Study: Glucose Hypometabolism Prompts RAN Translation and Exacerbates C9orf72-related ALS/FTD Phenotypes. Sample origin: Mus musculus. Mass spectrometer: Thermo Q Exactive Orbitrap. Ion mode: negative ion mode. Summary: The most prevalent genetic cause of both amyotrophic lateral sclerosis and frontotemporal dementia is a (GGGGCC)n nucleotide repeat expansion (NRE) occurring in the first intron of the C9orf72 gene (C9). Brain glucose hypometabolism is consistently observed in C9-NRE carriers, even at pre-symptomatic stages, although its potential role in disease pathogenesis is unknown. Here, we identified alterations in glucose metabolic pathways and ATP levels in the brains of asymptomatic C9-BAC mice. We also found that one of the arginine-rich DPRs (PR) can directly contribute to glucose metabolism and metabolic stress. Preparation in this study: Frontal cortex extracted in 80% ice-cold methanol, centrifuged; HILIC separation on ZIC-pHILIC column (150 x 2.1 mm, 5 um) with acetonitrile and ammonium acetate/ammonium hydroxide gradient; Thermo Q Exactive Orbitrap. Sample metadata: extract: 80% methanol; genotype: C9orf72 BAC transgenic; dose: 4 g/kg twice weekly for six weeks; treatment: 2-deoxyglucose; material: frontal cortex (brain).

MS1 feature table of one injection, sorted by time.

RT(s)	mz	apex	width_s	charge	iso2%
698	342.911	2.7e5	8	-	-
698	231.135	2.4e5	12	-	-
698	366.109	1.1e5	12	-	-
698	190.959	1.0e5	7	-	-
698	178.992	9.4e4	9	-	-
698	132.051	9.2e4	7	-	-
698	333.005	8.8e4	8	-	-
698	190.007	7.6e4	20	-	-
698	312.094	6.7e4	12	-	-
698	283.944	6.3e4	7	-	-
698	428.057	6.1e4	7	-	-
698	230.007	5.3e4	8	-	-
698	205.072	4.8e4	14	-	-
698	230.067	4.7e4	18	-	-
699	397.079	3.2e5	12	1	-
699	531.123	1.9e5	10	-	-
699	300.997	1.8e5	10	-	-
699	189.962	1.7e5	11	-	-
699	238.981	1.7e5	12	-	-
699	344.968	1.7e5	11	-	-
699	247.049	1.4e5	16	-	-
699	192.988	1.3e5	11	-	-
699	330.060	1.1e5	8	-	-
699	369.026	1.1e5	8	-	-
699	377.012	1.1e5	10	-	-
699	264.934	9.9e4	6	-	-
699	229.083	8.4e4	12	-	-
699	426.986	8.3e4	7	-	-
699	163.025	8.2e4	25	-	-
699	267.939	8.2e4	11	-	-
699	399.010	8.1e4	5	-	-
699	407.012	8.0e4	5	-	-
699	394.067	7.8e4	8	-	-
699	365.996	7.5e4	9	-	-
699	94.030	7.4e4	22	-	-
699	229.998	6.0e4	12	-	-
699	284.950	5.8e4	6	-	-
699	294.993	5.6e4	20	-	-
699	326.958	4.4e4	7	-	-
699	298.038	3.9e4	6	-	-
